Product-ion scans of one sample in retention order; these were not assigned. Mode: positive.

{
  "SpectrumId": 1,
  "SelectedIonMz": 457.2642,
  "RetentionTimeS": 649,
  "peaks": [[455.313, 100], [457.268, 13], [175.016, 6], [315.156, 4], [249.079, 4], [454.301, 4], [447.292, 4], [455.188, 4], [320.874, 3], [402.923, 3], [377.294, 3], [342.169, 3], [442.340, 3], [189.025, 3]]
}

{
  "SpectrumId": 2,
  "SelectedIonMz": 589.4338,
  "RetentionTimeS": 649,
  "peaks": [[589.442, 100], [229.135, 4], [127.035, 4], [456.301, 4], [463.303, 4], [156.077, 4], [587.422, 3], [455.305, 3], [587.544, 3], [112.049, 3], [548.995, 3], [216.931, 3], [111.039, 3], [377.200, 2]]
}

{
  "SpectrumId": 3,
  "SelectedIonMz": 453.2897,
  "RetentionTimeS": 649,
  "peaks": [[453.296, 100], [175.015, 25], [315.156, 16], [157.006, 16], [167.171, 13], [446.392, 12], [246.086, 11], [450.296, 11], [159.982, 11], [267.917, 10], [410.693, 10], [329.170, 10], [171.058, 10], [377.292, 10]]
}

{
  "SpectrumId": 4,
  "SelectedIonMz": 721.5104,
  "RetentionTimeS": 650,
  "peaks": [[721.518, 100], [595.414, 20], [718.817, 13], [441.299, 11], [301.173, 10], [442.300, 10], [596.416, 8], [208.069, 8], [305.170, 7], [155.069, 7], [144.064, 6], [265.143, 6], [326.164, 6], [407.208, 6]]
}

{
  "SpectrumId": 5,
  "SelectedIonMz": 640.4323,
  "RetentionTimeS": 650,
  "peaks": [[226.951, 100], [441.281, 38], [624.751, 37], [115.112, 36], [133.096, 32], [232.888, 32], [367.291, 32], [230.121, 29], [442.297, 29], [356.239, 27], [504.450, 26], [619.238, 26], [637.960, 26], [369.299, 26]]
}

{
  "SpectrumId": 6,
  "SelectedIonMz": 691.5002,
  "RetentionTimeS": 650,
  "peaks": [[691.509, 100], [688.480, 22], [271.089, 20], [689.519, 13], [147.120, 12], [463.346, 10], [275.151, 10], [454.675, 10], [287.155, 10], [442.319, 9], [688.915, 9], [136.034, 9], [237.227, 9], [441.297, 9]]
}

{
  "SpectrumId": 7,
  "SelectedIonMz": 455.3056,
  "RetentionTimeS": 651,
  "peaks": [[453.297, 100], [315.153, 29], [329.169, 27], [175.015, 23], [453.352, 16], [185.892, 15], [453.064, 15], [377.331, 14], [99.114, 14], [355.320, 14], [409.259, 13], [203.156, 13], [176.020, 12], [208.084, 12]]
}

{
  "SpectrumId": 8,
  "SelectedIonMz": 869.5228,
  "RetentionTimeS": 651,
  "peaks": [[441.297, 100], [455.313, 96], [442.301, 20], [456.316, 17], [453.296, 16], [869.536, 6], [454.298, 5], [457.268, 4], [315.155, 4], [329.173, 2]]
}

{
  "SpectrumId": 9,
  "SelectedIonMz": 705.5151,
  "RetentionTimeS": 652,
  "peaks": [[498.897, 100], [286.309, 99], [419.307, 90], [703.492, 87], [226.950, 80], [158.964, 79], [441.306, 74], [362.925, 67], [566.883, 67], [638.490, 60], [294.178, 56], [420.309, 56], [190.909, 53], [689.809, 52]]
}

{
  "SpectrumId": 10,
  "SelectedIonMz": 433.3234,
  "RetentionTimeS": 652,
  "peaks": [[149.024, 100], [167.032, 32], [158.965, 14], [293.176, 12], [289.186, 11], [226.948, 11], [141.162, 11], [276.165, 11], [433.324, 10], [307.188, 9], [127.149, 9], [148.956, 8], [139.146, 7], [150.038, 7]]
}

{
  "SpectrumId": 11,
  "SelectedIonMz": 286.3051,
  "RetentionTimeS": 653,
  "peaks": [[284.295, 100], [284.327, 24], [97.061, 8], [247.875, 7], [141.163, 7], [268.302, 7], [226.163, 6], [257.248, 5]]
}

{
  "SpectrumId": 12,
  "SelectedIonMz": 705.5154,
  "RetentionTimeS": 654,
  "peaks": [[705.523, 100], [430.912, 30], [494.561, 16], [703.507, 16], [286.309, 14], [226.953, 12], [291.155, 11], [703.578, 11], [431.919, 10], [327.031, 9], [362.927, 9], [638.289, 9], [158.967, 8], [438.299, 8]]
}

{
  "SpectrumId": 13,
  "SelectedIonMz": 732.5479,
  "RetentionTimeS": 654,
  "peaks": [[556.527, 100], [538.512, 81], [158.964, 44], [557.528, 34], [284.292, 34], [184.889, 32], [729.511, 30], [730.531, 28], [714.546, 28], [226.954, 27], [441.295, 26], [455.323, 26], [130.167, 23], [129.070, 23]]
}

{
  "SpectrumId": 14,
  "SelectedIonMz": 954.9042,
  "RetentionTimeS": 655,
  "peaks": [[522.597, 100], [523.601, 41], [455.314, 22], [524.601, 12], [456.314, 7], [523.300, 5], [441.289, 3], [495.567, 3], [496.569, 2], [524.306, 2], [536.474, 2]]
}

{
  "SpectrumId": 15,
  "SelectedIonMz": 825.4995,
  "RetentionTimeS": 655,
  "peaks": [[823.592, 100], [226.952, 48], [441.289, 21], [398.208, 20], [610.756, 20], [702.421, 19], [216.922, 19], [231.146, 18], [267.211, 18], [670.824, 18], [696.017, 17], [369.338, 17], [823.071, 17], [158.972, 16]]
}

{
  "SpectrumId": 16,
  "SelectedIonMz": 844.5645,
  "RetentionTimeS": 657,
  "peaks": [[427.277, 100], [441.298, 77], [226.947, 70], [455.311, 68], [428.277, 56], [430.911, 53], [841.579, 43], [442.300, 36], [807.995, 29], [377.235, 28], [539.396, 28], [414.266, 27], [443.300, 27], [437.166, 26]]
}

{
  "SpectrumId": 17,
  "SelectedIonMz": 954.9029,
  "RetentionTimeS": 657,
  "peaks": [[522.597, 100], [523.600, 50], [455.311, 38], [456.315, 20], [524.604, 8], [523.298, 7], [524.296, 4], [522.692, 3], [952.620, 2], [520.571, 2]]
}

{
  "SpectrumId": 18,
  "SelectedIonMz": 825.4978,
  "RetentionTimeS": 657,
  "peaks": [[823.584, 100], [226.950, 63], [385.196, 19], [203.153, 15], [391.214, 15], [148.929, 15], [236.186, 15], [823.064, 15], [320.879, 14], [420.882, 14], [603.563, 14], [90.980, 14], [378.186, 14], [158.959, 13]]
}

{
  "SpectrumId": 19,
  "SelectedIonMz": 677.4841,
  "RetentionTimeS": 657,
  "peaks": [[677.494, 100], [441.295, 15], [442.305, 15], [630.485, 13], [674.364, 12], [404.911, 11], [202.088, 11], [308.254, 10], [247.039, 10], [133.087, 9], [136.042, 9], [371.352, 8], [185.038, 8], [247.208, 8]]
}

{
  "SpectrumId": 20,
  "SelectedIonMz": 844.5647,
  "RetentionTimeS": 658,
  "peaks": [[441.292, 100], [455.308, 93], [427.280, 84], [430.916, 49], [226.949, 47], [413.269, 41], [442.301, 34], [779.575, 33], [456.306, 31], [174.940, 26], [157.111, 24], [842.090, 24], [807.851, 23], [428.366, 22]]
}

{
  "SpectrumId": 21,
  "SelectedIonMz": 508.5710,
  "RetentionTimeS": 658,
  "peaks": [[441.298, 100], [442.299, 19], [506.562, 10], [443.304, 10], [306.892, 8], [254.295, 7], [90.976, 6], [323.150, 6], [482.330, 6], [475.445, 5], [312.810, 5], [336.802, 5], [505.269, 5], [505.329, 5]]
}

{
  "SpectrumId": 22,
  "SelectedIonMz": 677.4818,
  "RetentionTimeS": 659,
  "peaks": [[675.476, 100], [419.316, 87], [127.161, 81], [674.437, 77], [640.965, 76], [461.802, 73], [261.051, 68], [242.178, 66], [305.108, 66], [480.805, 66], [196.970, 65], [140.967, 63], [404.907, 63], [287.055, 61]]
}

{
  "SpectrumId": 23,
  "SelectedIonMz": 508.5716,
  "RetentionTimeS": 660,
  "peaks": [[441.296, 100], [442.299, 17], [506.572, 9], [467.311, 8], [399.185, 7], [443.312, 7], [141.092, 5], [219.103, 5], [256.270, 5], [270.317, 5], [505.416, 5], [235.135, 5], [286.313, 5], [341.338, 5]]
}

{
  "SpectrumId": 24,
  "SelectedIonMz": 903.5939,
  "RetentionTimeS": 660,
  "peaks": [[471.286, 100], [472.290, 25], [473.289, 19], [455.311, 10], [226.952, 10], [474.296, 6], [467.520, 5], [498.901, 4], [472.819, 4], [456.310, 3], [362.828, 3], [471.374, 3], [466.533, 3], [583.253, 3]]
}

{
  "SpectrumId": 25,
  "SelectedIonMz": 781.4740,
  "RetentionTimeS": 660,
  "peaks": [[781.482, 100], [779.559, 92], [362.926, 14], [375.255, 9], [226.955, 9], [141.085, 8], [778.564, 8], [342.214, 8], [364.938, 8], [779.495, 8], [430.902, 7], [689.523, 7], [125.089, 7], [365.223, 7]]
}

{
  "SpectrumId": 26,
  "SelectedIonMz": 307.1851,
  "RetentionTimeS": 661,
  "peaks": [[305.159, 100], [221.984, 16], [196.974, 13], [219.989, 13], [305.209, 8], [180.964, 6], [208.966, 5], [289.707, 5], [221.006, 5], [238.910, 5], [149.024, 5], [200.981, 5], [264.988, 5], [73.020, 4]]
}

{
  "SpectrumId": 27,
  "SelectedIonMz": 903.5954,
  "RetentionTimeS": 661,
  "peaks": [[471.286, 100], [472.291, 29], [473.291, 10], [226.951, 8], [467.314, 8], [455.312, 7], [903.588, 5], [770.844, 4], [469.326, 4], [474.294, 3], [470.339, 3], [652.891, 3], [634.876, 3], [467.555, 3]]
}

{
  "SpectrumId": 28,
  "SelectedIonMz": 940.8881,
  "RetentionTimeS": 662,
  "peaks": [[522.596, 100], [441.295, 43], [508.582, 39], [455.312, 33], [456.317, 24], [523.598, 20], [509.581, 11], [442.300, 10], [524.603, 9], [937.585, 9], [523.299, 9], [509.283, 8], [226.946, 7], [873.616, 6]]
}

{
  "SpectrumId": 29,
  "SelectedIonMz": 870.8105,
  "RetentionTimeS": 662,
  "peaks": [[455.314, 100], [441.299, 99], [456.317, 27], [442.301, 24], [438.502, 4], [457.321, 2], [443.304, 2], [315.157, 2]]
}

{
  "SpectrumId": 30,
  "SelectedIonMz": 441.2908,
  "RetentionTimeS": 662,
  "peaks": [[438.503, 100], [439.508, 44]]
}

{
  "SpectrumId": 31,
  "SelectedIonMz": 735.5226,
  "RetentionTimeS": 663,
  "peaks": [[494.563, 100], [455.302, 89], [214.156, 72], [437.212, 72], [733.464, 72], [542.511, 71], [315.345, 67], [688.953, 64], [143.065, 61], [683.277, 61], [301.131, 58], [305.172, 58], [658.517, 58], [665.485, 58]]
}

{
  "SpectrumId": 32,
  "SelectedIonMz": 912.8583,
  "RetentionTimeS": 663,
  "peaks": [[494.565, 100], [495.569, 35], [480.551, 25], [455.310, 12], [481.553, 11], [496.573, 11], [910.647, 9], [478.315, 9], [482.526, 9], [337.157, 6], [226.948, 6], [285.244, 6], [479.408, 5], [482.556, 5]]
}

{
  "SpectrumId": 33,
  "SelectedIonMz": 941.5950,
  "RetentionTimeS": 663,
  "peaks": [[522.595, 100], [455.314, 69], [441.297, 55], [523.596, 53], [508.578, 44], [442.298, 26], [509.582, 20], [456.318, 13], [509.280, 10], [509.313, 10], [443.305, 9], [524.596, 9], [457.325, 9], [937.582, 9]]
}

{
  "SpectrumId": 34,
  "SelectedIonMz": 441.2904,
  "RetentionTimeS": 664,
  "peaks": [[438.502, 100], [439.505, 65], [315.158, 10]]
}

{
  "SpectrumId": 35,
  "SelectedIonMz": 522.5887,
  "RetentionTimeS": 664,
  "peaks": [[455.314, 100], [456.317, 29], [270.315, 7], [457.321, 4], [271.319, 4], [520.579, 2], [458.309, 2], [520.647, 2], [433.935, 2]]
}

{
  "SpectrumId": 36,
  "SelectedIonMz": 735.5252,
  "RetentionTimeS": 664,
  "peaks": [[733.540, 100], [732.546, 86], [498.901, 60], [305.179, 59], [362.934, 58], [732.508, 57], [299.107, 56], [731.620, 51], [556.519, 50], [303.119, 49], [456.506, 49], [301.179, 48], [611.307, 48], [421.229, 47]]
}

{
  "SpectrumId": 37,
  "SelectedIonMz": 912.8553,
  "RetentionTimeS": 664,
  "peaks": [[494.566, 100], [495.572, 53], [480.549, 43], [481.553, 16], [455.311, 14], [482.525, 12], [910.636, 10], [909.638, 10], [496.563, 10], [481.339, 7], [498.898, 6], [135.122, 6], [226.958, 5], [483.538, 5]]
}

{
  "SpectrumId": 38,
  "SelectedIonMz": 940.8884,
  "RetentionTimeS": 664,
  "peaks": [[522.597, 100], [441.297, 67], [523.601, 64], [455.313, 64], [508.579, 46], [226.954, 20], [509.581, 15], [442.301, 15], [937.577, 14], [524.599, 13], [510.559, 10], [523.290, 10], [456.318, 10], [513.274, 8]]
}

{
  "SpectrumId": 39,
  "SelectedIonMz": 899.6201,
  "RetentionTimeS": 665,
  "peaks": [[471.287, 100], [455.312, 31], [469.325, 25], [472.291, 23], [467.313, 23], [468.315, 13], [470.328, 10], [456.316, 10], [466.529, 6], [462.421, 5], [830.558, 4], [465.511, 4], [467.541, 4], [480.539, 4]]
}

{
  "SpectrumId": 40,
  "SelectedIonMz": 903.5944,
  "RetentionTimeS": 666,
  "peaks": [[471.287, 100], [455.312, 31], [469.327, 29], [472.291, 27], [473.286, 15], [456.317, 15], [468.316, 10], [467.312, 9], [470.334, 7], [226.951, 4], [457.321, 4], [474.292, 4], [466.398, 4], [472.178, 3]]
}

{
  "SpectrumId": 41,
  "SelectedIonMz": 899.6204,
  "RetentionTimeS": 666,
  "peaks": [[471.287, 100], [455.313, 47], [469.328, 41], [467.314, 32], [472.292, 17], [456.316, 15], [465.387, 13], [468.317, 12], [470.331, 9], [473.283, 8], [467.535, 6], [625.262, 4], [466.537, 4], [466.399, 4]]
}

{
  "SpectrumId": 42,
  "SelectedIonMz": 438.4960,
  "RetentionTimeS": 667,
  "peaks": [[150.025, 100], [436.359, 52], [432.800, 46], [127.151, 40], [351.370, 37], [386.673, 37], [387.970, 37], [142.170, 36], [149.022, 35], [429.218, 35], [214.255, 33], [215.179, 33], [408.060, 32], [423.443, 32]]
}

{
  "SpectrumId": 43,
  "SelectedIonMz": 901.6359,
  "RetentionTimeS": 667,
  "peaks": [[469.328, 100], [455.313, 90], [471.287, 82], [456.316, 32], [472.289, 32], [467.313, 26], [470.334, 26], [468.313, 22], [473.285, 15], [465.390, 9], [466.532, 8], [457.323, 7], [226.949, 7], [466.393, 6]]
}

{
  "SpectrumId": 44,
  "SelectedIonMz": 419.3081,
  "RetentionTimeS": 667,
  "peaks": [[149.023, 100], [150.024, 12], [127.149, 12], [275.159, 9], [261.150, 7], [128.153, 6], [276.168, 6], [188.088, 5], [121.029, 5], [293.172, 5], [416.257, 5], [294.175, 5], [171.147, 5], [168.040, 5]]
}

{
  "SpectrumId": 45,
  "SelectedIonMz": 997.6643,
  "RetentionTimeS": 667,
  "peaks": [[566.885, 100], [226.951, 61], [430.920, 47], [455.310, 43], [563.368, 43], [565.374, 37], [995.694, 36], [993.505, 35], [565.411, 31], [158.963, 30], [405.295, 30], [457.323, 30], [953.573, 30], [456.317, 30]]
}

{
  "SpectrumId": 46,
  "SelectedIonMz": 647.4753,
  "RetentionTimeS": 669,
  "peaks": [[441.292, 100], [645.487, 88], [347.275, 83], [611.926, 80], [644.942, 77], [263.157, 74], [215.094, 72], [370.317, 71], [633.461, 71], [461.306, 69], [644.477, 69], [213.155, 68], [481.280, 68], [282.311, 66]]
}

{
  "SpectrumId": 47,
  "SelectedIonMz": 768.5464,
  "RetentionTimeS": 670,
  "peaks": [[592.527, 100], [593.526, 63], [766.549, 19], [766.502, 18], [498.901, 16], [226.953, 14], [430.925, 13], [636.535, 12], [765.539, 11], [566.884, 11], [594.522, 11], [338.161, 10], [436.779, 10], [417.288, 9]]
}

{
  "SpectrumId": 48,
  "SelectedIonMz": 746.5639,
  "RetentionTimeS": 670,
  "peaks": [[570.544, 100], [552.533, 76], [571.545, 58], [746.570, 58], [553.537, 32], [284.294, 31], [285.296, 21], [286.275, 19], [266.283, 17], [554.550, 13], [709.377, 11], [302.306, 10], [534.523, 9], [572.549, 9]]
}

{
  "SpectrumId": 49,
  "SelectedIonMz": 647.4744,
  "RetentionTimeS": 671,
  "peaks": [[644.520, 100], [645.486, 86], [158.960, 78], [164.920, 69], [644.477, 67], [645.581, 57], [174.953, 56], [276.946, 56], [521.372, 56], [424.203, 52], [351.302, 50], [548.473, 50], [112.051, 48], [374.230, 48]]
}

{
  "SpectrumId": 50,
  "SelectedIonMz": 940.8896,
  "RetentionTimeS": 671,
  "peaks": [[494.565, 100], [522.598, 95], [523.598, 43], [455.311, 37], [495.564, 37], [509.587, 32], [508.581, 26], [441.299, 22], [496.576, 14], [226.950, 12], [524.599, 12], [456.312, 10], [768.558, 10], [507.435, 10]]
}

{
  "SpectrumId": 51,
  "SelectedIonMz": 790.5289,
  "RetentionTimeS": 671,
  "peaks": [[790.539, 100], [455.312, 18], [226.949, 14], [614.488, 12], [772.525, 12], [472.377, 10], [774.542, 10], [160.983, 10], [221.008, 10], [289.182, 10], [346.271, 10], [235.165, 9], [784.091, 9], [218.926, 9]]
}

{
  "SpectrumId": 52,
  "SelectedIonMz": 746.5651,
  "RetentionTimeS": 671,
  "peaks": [[570.545, 100], [552.533, 73], [284.294, 30], [553.536, 29], [571.545, 29], [266.283, 29], [534.519, 16], [709.379, 15], [728.569, 11], [554.538, 10], [285.296, 10], [286.278, 8], [280.300, 8], [572.542, 8]]
}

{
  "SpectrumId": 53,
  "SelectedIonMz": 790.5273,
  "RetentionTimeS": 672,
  "peaks": [[226.950, 100], [357.143, 84], [362.928, 75], [172.861, 68], [539.312, 56], [456.312, 55], [522.613, 55], [466.234, 52], [522.304, 49], [160.984, 48], [634.568, 48], [457.318, 47], [171.009, 46], [294.933, 46]]
}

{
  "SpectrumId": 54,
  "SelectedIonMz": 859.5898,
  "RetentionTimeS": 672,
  "peaks": [[441.296, 100], [442.299, 30], [790.537, 20], [438.500, 16], [791.537, 13], [439.503, 9], [792.541, 7], [522.592, 6], [443.295, 5], [226.947, 5], [430.911, 5], [772.510, 5], [297.340, 4], [829.582, 4]]
}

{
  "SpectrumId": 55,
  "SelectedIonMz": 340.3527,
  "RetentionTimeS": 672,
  "peaks": [[340.358, 100], [338.342, 21], [289.172, 9], [225.227, 8], [315.871, 7], [321.318, 7], [158.152, 7], [242.249, 7], [102.088, 6], [338.282, 6], [308.016, 5], [321.188, 5], [153.157, 5]]
}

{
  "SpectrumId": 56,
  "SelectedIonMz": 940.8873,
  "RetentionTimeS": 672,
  "peaks": [[494.564, 100], [522.596, 63], [495.568, 33], [523.599, 31], [508.578, 22], [441.298, 20], [226.954, 14], [522.648, 9], [524.602, 8], [455.313, 8], [442.293, 6], [938.562, 5], [509.587, 5], [254.279, 5]]
}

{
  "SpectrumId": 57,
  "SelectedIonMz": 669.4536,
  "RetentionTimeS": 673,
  "peaks": [[666.438, 100], [235.130, 86], [667.435, 65], [666.979, 48], [667.498, 43], [226.950, 36], [314.251, 34], [173.155, 32], [287.125, 30], [528.494, 29], [371.230, 29], [127.073, 28], [258.075, 28], [354.705, 28]]
}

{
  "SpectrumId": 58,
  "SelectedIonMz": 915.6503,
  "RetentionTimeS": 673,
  "peaks": [[469.329, 100], [470.330, 47], [494.565, 25], [495.568, 14], [471.335, 11], [480.545, 8], [467.317, 6], [485.299, 5], [496.577, 5], [481.551, 4], [468.319, 4], [471.287, 4], [329.173, 4], [911.629, 4]]
}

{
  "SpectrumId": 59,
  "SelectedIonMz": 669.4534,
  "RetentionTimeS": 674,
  "peaks": [[667.429, 100], [666.984, 66], [235.132, 58], [666.446, 53], [226.946, 46], [536.521, 37], [665.598, 36], [554.488, 34], [573.404, 33], [634.454, 33], [123.063, 33], [592.429, 32], [223.133, 31], [290.249, 31]]
}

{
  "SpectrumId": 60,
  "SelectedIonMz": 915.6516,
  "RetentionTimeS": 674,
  "peaks": [[469.329, 100], [470.331, 33], [494.565, 15], [495.564, 6], [471.332, 6], [480.549, 5], [485.301, 5], [471.290, 4], [915.662, 3], [329.171, 2], [911.627, 2], [486.307, 2], [472.292, 2]]
}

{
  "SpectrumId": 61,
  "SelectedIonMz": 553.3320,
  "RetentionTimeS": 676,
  "peaks": [[497.277, 100], [498.282, 31], [455.310, 23], [441.218, 19], [551.630, 16], [550.625, 15], [456.320, 12], [499.282, 11], [551.349, 10], [550.563, 8], [442.213, 7], [283.328, 7], [264.207, 7], [470.368, 6]]
}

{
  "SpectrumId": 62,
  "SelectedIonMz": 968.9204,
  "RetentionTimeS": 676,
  "peaks": [[522.596, 100], [523.601, 38], [469.327, 11], [524.600, 10], [455.312, 8], [456.313, 4], [470.343, 3], [901.661, 3], [838.854, 3], [523.296, 3], [158.962, 3], [442.311, 2], [537.456, 2], [231.010, 2]]
}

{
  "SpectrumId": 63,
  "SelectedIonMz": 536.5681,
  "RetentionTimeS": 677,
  "peaks": [[469.327, 100], [470.331, 21], [471.332, 13], [256.272, 9], [456.315, 9], [282.314, 7], [534.603, 7], [534.373, 6], [455.311, 6], [467.305, 6], [143.942, 5], [270.315, 5], [363.260, 5], [471.378, 5]]
}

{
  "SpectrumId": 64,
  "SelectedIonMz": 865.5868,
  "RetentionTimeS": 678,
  "peaks": [[438.504, 100], [439.507, 89], [226.954, 74], [362.928, 63], [863.621, 62], [861.645, 59], [196.072, 56], [312.225, 54], [265.176, 52], [360.247, 51], [420.229, 51], [286.246, 50], [227.212, 49], [507.785, 48]]
}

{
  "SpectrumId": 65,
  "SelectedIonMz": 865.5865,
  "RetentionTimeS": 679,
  "peaks": [[438.508, 100], [863.620, 58], [175.142, 41], [289.257, 39], [447.326, 38], [863.486, 36], [215.144, 34], [830.586, 34], [472.355, 34], [331.226, 32], [421.241, 32], [504.361, 32], [801.511, 32], [362.941, 31]]
}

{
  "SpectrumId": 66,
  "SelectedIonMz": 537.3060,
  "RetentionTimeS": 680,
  "peaks": [[469.328, 100], [470.331, 52], [492.558, 7], [284.293, 7], [534.563, 7], [142.941, 7], [457.344, 6], [441.297, 5], [388.671, 5], [278.219, 5], [270.320, 4], [284.323, 4], [388.158, 4], [268.295, 4]]
}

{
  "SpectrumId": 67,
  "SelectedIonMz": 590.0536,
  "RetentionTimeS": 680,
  "peaks": [[455.312, 100], [457.310, 21], [555.833, 17], [319.247, 16], [252.886, 15], [353.177, 14], [438.294, 14], [157.086, 13], [582.747, 13], [489.404, 13], [512.775, 13], [270.232, 13], [354.840, 12], [587.892, 12]]
}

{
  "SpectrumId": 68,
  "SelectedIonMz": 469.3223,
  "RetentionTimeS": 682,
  "peaks": [[329.171, 100], [466.533, 96], [467.309, 71], [315.157, 52]]
}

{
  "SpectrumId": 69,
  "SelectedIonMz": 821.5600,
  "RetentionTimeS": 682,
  "peaks": [[771.417, 100], [469.322, 81], [819.588, 67], [757.554, 66], [371.160, 65], [685.458, 61], [724.446, 61], [447.912, 58], [498.894, 58], [540.515, 58], [329.169, 56], [276.079, 53], [378.895, 53], [164.923, 52]]
}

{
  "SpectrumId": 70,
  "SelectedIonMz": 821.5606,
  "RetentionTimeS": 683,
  "peaks": [[226.954, 100], [819.599, 65], [469.325, 64], [494.564, 54], [482.556, 51], [563.857, 51], [470.339, 50], [622.372, 49], [776.886, 49], [819.897, 48], [257.194, 47], [357.224, 47], [711.877, 47], [745.583, 47]]
}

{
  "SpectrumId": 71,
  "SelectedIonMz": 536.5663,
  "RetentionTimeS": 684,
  "peaks": [[469.328, 100], [470.335, 27], [471.337, 6], [284.295, 5], [455.307, 5], [171.004, 4], [399.164, 4], [409.774, 3], [282.272, 3], [472.351, 3], [142.937, 3], [534.324, 3], [533.422, 3], [534.551, 3]]
}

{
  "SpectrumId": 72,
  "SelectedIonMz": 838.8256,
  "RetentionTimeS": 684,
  "peaks": [[226.953, 100], [566.890, 23], [470.329, 20], [703.856, 16], [430.911, 15], [389.276, 14], [634.392, 13], [498.917, 13], [634.925, 12], [458.225, 12], [501.318, 12], [227.962, 11], [494.555, 11], [568.943, 11]]
}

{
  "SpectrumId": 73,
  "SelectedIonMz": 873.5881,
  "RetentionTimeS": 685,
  "peaks": [[873.601, 100], [441.296, 27], [455.313, 26], [438.502, 21], [469.326, 11], [430.914, 10], [439.508, 8], [456.316, 8], [362.929, 6], [869.576, 5], [442.297, 5], [807.558, 5], [871.622, 5], [457.334, 4]]
}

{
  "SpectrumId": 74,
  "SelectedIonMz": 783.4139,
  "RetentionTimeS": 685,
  "peaks": [[555.219, 100], [780.541, 43], [556.223, 41], [779.523, 40], [242.925, 32], [270.979, 31], [337.090, 28], [591.485, 27], [527.218, 26], [353.273, 24], [698.492, 24], [135.087, 23], [609.679, 23], [335.135, 23]]
}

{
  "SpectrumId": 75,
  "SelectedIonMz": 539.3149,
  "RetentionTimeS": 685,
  "peaks": [[469.328, 100], [536.581, 23], [470.332, 22], [537.576, 16], [471.331, 14], [284.294, 11], [537.336, 9], [399.165, 8], [409.460, 5], [441.291, 5], [537.231, 5], [139.038, 4], [254.281, 4], [340.353, 4]]
}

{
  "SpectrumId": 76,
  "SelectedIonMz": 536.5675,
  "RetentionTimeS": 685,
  "peaks": [[469.326, 100], [536.574, 39], [470.332, 33], [455.312, 9], [284.298, 7], [534.561, 5], [97.065, 5], [471.336, 5], [399.110, 4], [285.342, 4], [225.176, 4], [142.939, 4], [304.829, 4], [329.169, 4]]
}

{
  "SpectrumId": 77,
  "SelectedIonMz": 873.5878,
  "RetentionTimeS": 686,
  "peaks": [[455.312, 100], [226.953, 59], [441.297, 57], [456.316, 45], [439.503, 36], [430.919, 30], [869.582, 28], [438.502, 26], [469.330, 25], [442.301, 25], [871.122, 25], [871.599, 22], [870.586, 19], [427.293, 18]]
}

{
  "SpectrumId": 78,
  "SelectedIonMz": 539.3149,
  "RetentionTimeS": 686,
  "peaks": [[469.328, 100], [536.580, 56], [470.331, 44], [536.609, 40], [537.582, 14], [284.301, 12], [285.246, 12], [471.331, 11], [282.277, 10], [329.172, 8], [156.137, 7], [399.168, 7], [197.977, 6], [523.501, 6]]
}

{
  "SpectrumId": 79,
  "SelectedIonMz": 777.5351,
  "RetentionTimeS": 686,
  "peaks": [[775.883, 100], [774.875, 72], [180.027, 61], [698.513, 60], [773.978, 58], [775.559, 58], [640.478, 53], [775.605, 52], [270.988, 50], [522.602, 50], [555.212, 50], [775.809, 50], [355.178, 49], [709.495, 48]]
}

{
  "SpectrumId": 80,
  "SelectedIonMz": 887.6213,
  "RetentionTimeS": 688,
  "peaks": [[455.313, 100], [469.328, 62], [438.502, 47], [456.314, 40], [441.297, 39], [439.507, 13], [442.298, 13], [470.329, 10], [457.315, 8], [329.174, 6], [453.526, 6], [471.342, 6], [443.301, 5], [660.364, 5]]
}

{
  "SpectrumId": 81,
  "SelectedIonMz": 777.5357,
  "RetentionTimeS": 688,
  "peaks": [[226.956, 100], [774.879, 89], [494.566, 65], [773.863, 58], [419.279, 55], [775.878, 46], [606.528, 43], [263.128, 39], [757.634, 39], [643.125, 35], [158.015, 35], [164.030, 35], [211.060, 35], [267.967, 35]]
}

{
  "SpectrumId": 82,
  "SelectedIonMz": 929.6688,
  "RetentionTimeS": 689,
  "peaks": [[494.566, 100], [483.344, 83], [469.330, 62], [495.569, 55], [484.347, 30], [480.547, 22], [485.309, 21], [470.331, 19], [226.951, 10], [508.578, 7], [481.329, 6], [927.609, 6], [486.308, 6], [471.343, 6]]
}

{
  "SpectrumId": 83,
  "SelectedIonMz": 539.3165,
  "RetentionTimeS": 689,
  "peaks": [[469.328, 100], [537.578, 63], [536.575, 52], [470.330, 43], [399.167, 21], [537.348, 15], [284.291, 12], [492.559, 11], [536.499, 9], [329.171, 9], [113.097, 9], [400.161, 8], [471.339, 8], [285.297, 8]]
}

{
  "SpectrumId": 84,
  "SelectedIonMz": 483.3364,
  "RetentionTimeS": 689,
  "peaks": [[480.551, 100], [481.259, 65], [481.555, 56], [442.306, 35], [441.295, 33], [481.328, 24], [146.118, 22], [165.094, 20], [441.349, 20], [198.963, 17], [480.439, 17], [438.465, 16], [111.116, 16], [448.084, 16]]
}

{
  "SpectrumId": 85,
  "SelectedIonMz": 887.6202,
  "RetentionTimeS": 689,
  "peaks": [[455.311, 100], [456.316, 28], [438.501, 25], [469.329, 24], [441.297, 19], [439.505, 15], [442.301, 14], [470.331, 12], [457.316, 9], [315.159, 7], [226.957, 6], [371.157, 6], [329.165, 5], [494.563, 5]]
}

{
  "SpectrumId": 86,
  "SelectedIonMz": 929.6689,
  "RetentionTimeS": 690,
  "peaks": [[483.344, 100], [494.565, 98], [469.329, 83], [495.566, 37], [484.346, 30], [470.333, 25], [485.300, 20], [226.953, 18], [481.332, 16], [486.314, 11], [480.550, 11], [496.574, 8], [481.549, 8], [329.184, 7]]
}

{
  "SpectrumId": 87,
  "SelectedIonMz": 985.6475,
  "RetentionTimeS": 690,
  "peaks": [[469.327, 100], [539.326, 73], [783.428, 37], [470.331, 29], [540.328, 26], [522.594, 25], [226.949, 23], [784.434, 23], [523.603, 20], [399.170, 20], [851.394, 18], [430.916, 16], [323.078, 12], [556.308, 12]]
}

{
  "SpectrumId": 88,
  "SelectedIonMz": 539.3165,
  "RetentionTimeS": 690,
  "peaks": [[469.329, 100], [536.576, 63], [470.334, 57], [537.583, 46], [536.611, 45], [399.172, 16], [142.938, 12], [471.334, 11], [441.298, 10], [492.557, 9], [537.341, 7], [468.188, 7], [537.432, 7], [270.982, 7]]
}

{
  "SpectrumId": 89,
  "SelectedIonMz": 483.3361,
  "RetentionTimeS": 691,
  "peaks": [[480.553, 100], [481.553, 67], [441.298, 44], [481.263, 30], [442.290, 15], [481.326, 15], [171.004, 14], [172.119, 13], [378.829, 13], [242.246, 12], [190.025, 12], [137.060, 11], [189.017, 11], [479.036, 11]]
}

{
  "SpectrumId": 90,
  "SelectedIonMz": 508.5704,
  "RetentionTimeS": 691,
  "peaks": [[469.329, 100], [470.332, 42], [506.569, 8], [270.312, 7], [256.263, 7], [441.295, 6], [257.269, 6], [471.343, 6], [505.363, 6], [289.802, 5], [416.282, 4], [233.135, 4], [284.334, 4], [166.157, 4]]
}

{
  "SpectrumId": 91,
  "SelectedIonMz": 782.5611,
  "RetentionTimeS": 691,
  "peaks": [[782.572, 100], [555.218, 23], [606.539, 22], [780.517, 15], [607.540, 14], [743.533, 14], [779.510, 14], [779.560, 12], [743.570, 11], [744.536, 10], [556.220, 10], [449.185, 8], [577.390, 8], [650.445, 8]]
}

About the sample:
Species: Cyanobacteria
Acquired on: maXis
Preparation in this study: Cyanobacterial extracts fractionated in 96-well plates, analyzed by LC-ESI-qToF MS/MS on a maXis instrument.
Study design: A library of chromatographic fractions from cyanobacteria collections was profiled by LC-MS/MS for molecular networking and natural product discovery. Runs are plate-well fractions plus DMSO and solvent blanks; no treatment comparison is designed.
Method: LC-ESI-qToF MS/MS, maXis
Project: Cyanobacteria
